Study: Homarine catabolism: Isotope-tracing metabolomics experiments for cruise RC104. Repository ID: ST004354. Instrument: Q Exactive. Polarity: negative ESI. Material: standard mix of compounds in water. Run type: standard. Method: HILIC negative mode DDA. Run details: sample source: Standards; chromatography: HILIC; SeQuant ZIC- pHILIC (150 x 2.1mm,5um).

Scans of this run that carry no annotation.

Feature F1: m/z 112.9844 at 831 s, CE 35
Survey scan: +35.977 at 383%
    68.995;999
    112.985;33

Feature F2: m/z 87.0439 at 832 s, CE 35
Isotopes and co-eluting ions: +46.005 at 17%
    56.932;35
    58.042;31
    60.985;34
    62.917;30
    62.981;33
    87.044;999

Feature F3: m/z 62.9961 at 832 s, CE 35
    60.992;6
    62.996;999

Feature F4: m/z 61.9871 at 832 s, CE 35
    61.987;999
    61.995;296

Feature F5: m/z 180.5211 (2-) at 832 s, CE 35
    74.993;347
    78.958;999
    126.030;37
    133.015;130
    140.965;223
    150.041;727
    151.045;32
    158.976;71
    219.787;53
    282.085;57

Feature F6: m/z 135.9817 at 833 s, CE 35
    63.961;42
    76.990;58
    78.089;40
    96.032;44
    109.040;62
    118.040;61
    135.982;999

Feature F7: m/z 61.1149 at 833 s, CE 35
    60.992;999

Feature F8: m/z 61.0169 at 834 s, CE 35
    60.992;999

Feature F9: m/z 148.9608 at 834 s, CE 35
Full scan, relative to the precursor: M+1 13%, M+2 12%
    74.993;577
    75.993;15
    90.932;12
    90.970;12
    106.040;16
    148.961;999

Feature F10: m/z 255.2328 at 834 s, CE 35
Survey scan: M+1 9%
    74.993;14
    207.948;16
    215.944;5
    220.938;6
    228.933;10
    228.944;12
    229.932;5
    241.923;23
    241.935;11
    242.923;11
    250.940;20
    255.233;999

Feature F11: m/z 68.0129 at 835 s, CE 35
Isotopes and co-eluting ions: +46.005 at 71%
    50.002;317
    65.997;29
    68.013;999

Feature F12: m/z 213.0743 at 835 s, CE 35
    63.961;99
    64.969;203
    65.968;17
    66.965;6
    92.049;27
    93.053;33
    136.043;26
    137.046;16
    141.001;28
    142.004;46
    146.097;8
    147.100;67
    148.112;12
    149.116;119
    156.012;16
    157.015;22
    213.078;999

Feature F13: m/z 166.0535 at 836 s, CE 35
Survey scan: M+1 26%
    74.993;21
    79.956;490
    80.964;29
    81.045;15
    90.009;12
    97.040;12
    124.051;26
    136.052;10
    150.008;12
    166.054;999

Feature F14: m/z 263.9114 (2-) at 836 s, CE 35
    65.310;24
    78.958;238
    115.065;26
    134.046;999
    135.049;47
    166.054;30
    198.905;56
    202.948;116
    215.937;161
    216.438;48
    224.942;223
    224.953;35
    225.443;94
    228.927;104
    229.428;25
    237.932;294
    238.433;101
    246.937;63
    250.412;40
    250.910;93
    250.922;240
    250.935;37
    251.423;86
    259.427;46
    259.927;138
    260.428;63
    263.912;65
    272.917;40
    278.872;440
    279.873;58
    280.869;32
    296.882;29
    315.949;28
    392.904;124
    410.914;102
    449.664;24

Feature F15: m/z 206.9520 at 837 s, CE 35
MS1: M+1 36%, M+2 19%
    74.993;13
    132.983;77
    206.952;999

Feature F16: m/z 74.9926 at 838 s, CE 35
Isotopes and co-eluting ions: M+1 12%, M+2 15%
    74.993;999

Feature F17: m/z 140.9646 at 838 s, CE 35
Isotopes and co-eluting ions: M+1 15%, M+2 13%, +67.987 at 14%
    63.961;44
    74.993;999

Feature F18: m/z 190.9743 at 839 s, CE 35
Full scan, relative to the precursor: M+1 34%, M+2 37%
    90.970;17
    132.984;13
    150.958;11
    164.939;44
    172.964;5
    190.974;999

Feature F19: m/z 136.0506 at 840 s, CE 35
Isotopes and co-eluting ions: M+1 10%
    58.023;156
    63.961;238
    73.983;140
    76.990;162
    80.947;155
    95.024;156
    96.032;217
    101.907;128
    106.040;187
    109.040;193
    118.040;264
    133.984;322
    136.051;999

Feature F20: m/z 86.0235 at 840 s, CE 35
    61.439;126
    72.743;119
    72.808;135
    73.602;113
    74.130;131
    74.678;127
    80.909;145
    83.785;127
    86.024;999

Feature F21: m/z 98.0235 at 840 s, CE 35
    55.641;29
    62.546;30
    70.029;43
    71.060;36
    71.155;35
    74.181;35
    74.184;29
    74.285;32
    74.292;31
    77.623;28
    77.641;31
    77.643;27
    80.359;29
    98.024;999

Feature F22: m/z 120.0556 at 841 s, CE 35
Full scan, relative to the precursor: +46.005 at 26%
    61.987;47
    65.013;28
    74.064;21
    74.081;21
    74.088;21
    74.091;19
    79.029;57
    93.008;32
    94.992;37
    98.028;19
    120.056;999

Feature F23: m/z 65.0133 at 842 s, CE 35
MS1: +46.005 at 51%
    64.006;20
    64.969;7
    65.013;999

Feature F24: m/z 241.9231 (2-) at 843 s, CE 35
    50.774;137
    74.993;711
    78.554;138
    78.958;170
    84.742;118
    85.323;113
    94.319;114
    96.061;122
    110.320;128
    119.014;133
    126.522;128
    154.762;109
    156.294;121
    180.872;118
    201.225;119
    202.954;151
    215.943;399
    222.190;167
    222.202;171
    224.959;130
    228.933;999
    228.944;276
    229.434;389
    241.923;947
    250.940;242
    254.912;126
    261.689;119
    272.341;117
    320.888;123
    330.914;185
    345.859;132
    433.280;116

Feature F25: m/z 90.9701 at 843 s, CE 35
    50.002;15
    59.966;8
    71.023;8
    74.990;123
    90.970;999

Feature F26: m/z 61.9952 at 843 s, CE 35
    61.987;999
    61.995;299

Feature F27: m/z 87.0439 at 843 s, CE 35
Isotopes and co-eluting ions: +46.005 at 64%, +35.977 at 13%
    50.720;28
    53.104;29
    57.643;31
    64.390;31
    65.132;34
    70.554;32
    71.431;32
    74.842;49
    74.901;32
    81.808;30
    82.172;29
    83.806;35
    87.044;999

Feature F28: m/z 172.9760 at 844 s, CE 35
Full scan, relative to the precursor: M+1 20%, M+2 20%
    65.013;41
    67.029;22
    74.993;517
    81.045;24
    90.970;151
    91.029;43
    119.024;36
    132.056;78
    132.983;999
    133.984;23
    146.035;41
    149.962;20
    154.947;168
    154.959;41
    172.976;943

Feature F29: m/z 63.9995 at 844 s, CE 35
    63.961;39
    63.991;999
    64.000;312

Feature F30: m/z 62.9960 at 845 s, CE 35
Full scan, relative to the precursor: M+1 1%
    60.992;6
    62.996;999
